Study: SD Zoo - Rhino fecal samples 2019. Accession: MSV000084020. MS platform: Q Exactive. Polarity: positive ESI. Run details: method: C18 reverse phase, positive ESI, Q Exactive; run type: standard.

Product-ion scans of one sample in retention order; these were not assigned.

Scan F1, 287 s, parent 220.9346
90.9767/1.000
175.0280/0.159
157.0173/0.127
84.9599/0.081
176.7825/0.071
163.0732/0.069
57.0206/0.059

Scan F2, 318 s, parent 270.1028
270.1029/1.000
213.1104/0.575
185.1156/0.207
212.1069/0.132
214.1132/0.084
241.1058/0.080
184.1114/0.054
186.1189/0.029

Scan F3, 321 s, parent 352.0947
352.0938/1.000
123.0419/0.114
293.1354/0.089
123.0799/0.050
190.8221/0.043

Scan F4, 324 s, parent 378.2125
337.1245/1.000
336.1211/0.723
338.1267/0.188
173.9567/0.081
205.9548/0.077
311.9638/0.077
97.0827/0.076
57.0341/0.075
347.0059/0.068

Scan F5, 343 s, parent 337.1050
337.1021/1.000
64.9776/0.038
319.7697/0.025
189.8256/0.025

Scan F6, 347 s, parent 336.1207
336.1206/1.000
64.9777/0.087
277.1424/0.053
80.9482/0.051
86.9412/0.046
298.8606/0.046

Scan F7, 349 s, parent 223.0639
223.0636/1.000
199.9963/0.751
155.9744/0.433
176.9811/0.412
165.0876/0.389
183.1189/0.352
104.0890/0.351
122.0480/0.298
86.9405/0.288

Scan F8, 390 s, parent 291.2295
291.2291/1.000
233.1119/0.039

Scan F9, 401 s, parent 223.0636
223.0633/1.000
155.9751/0.446
177.9567/0.343
218.0207/0.242
176.9816/0.240
82.0129/0.192
165.0903/0.192
131.9559/0.190

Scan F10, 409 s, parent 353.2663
353.2659/1.000
123.0411/0.136
181.0838/0.095
237.1094/0.068
80.9478/0.061
295.1529/0.054
223.0938/0.050
209.0787/0.044
230.1393/0.042
90.9762/0.036
123.1630/0.029
319.6885/0.029

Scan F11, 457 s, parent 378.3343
378.3345/1.000
123.0414/0.067
157.0674/0.058
336.3558/0.056
140.1276/0.052
75.9742/0.045
52.9163/0.039

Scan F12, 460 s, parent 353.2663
353.2662/1.000
123.0416/0.191
181.0839/0.136
237.1105/0.126
223.0929/0.111
90.9769/0.090
193.0828/0.087
80.9480/0.080
209.0780/0.074
137.0572/0.067
125.0208/0.065
295.1508/0.055
95.0160/0.050

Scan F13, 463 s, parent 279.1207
279.1204/1.000
80.9480/0.293
221.1149/0.219
64.9777/0.181
191.1041/0.066
183.8747/0.066
123.0414/0.066
73.0595/0.062
163.0749/0.060
239.8898/0.060
245.2237/0.060

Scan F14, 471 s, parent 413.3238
413.3229/1.000
123.0417/0.144
209.0786/0.076
223.0940/0.052
283.1158/0.045
378.0792/0.045
249.9461/0.044
153.1842/0.043
137.9526/0.040
157.1400/0.039

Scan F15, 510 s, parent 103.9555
62.9295/1.000
58.0656/0.138
60.0813/0.024

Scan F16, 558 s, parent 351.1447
293.1361/1.000
123.0417/0.392
235.0934/0.259
179.0681/0.191
237.1097/0.191
233.1158/0.174
351.1415/0.166
193.0839/0.141
277.1404/0.122
110.1050/0.097
203.1364/0.094
109.1017/0.086

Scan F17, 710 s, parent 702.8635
226.9517/1.000
158.9642/0.599
90.9767/0.534
362.9270/0.133
294.9400/0.043
227.9554/0.024

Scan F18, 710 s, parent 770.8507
226.9518/1.000
158.9642/0.556
90.9767/0.515
362.9258/0.147
430.9140/0.029
103.0466/0.024
271.9900/0.024
244.2729/0.024

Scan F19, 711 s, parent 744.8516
200.9523/1.000
64.9778/0.507
336.9275/0.258
90.9768/0.076
404.9141/0.066
158.9641/0.052
226.9518/0.029
642.0703/0.023
604.2714/0.022
271.3152/0.021

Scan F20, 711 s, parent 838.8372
226.9519/1.000
158.9643/0.583
90.9767/0.320
362.9261/0.121
430.9147/0.111
294.9395/0.059
773.5592/0.051
91.0820/0.046
419.3678/0.045
272.0072/0.043
80.9370/0.041
123.9042/0.040
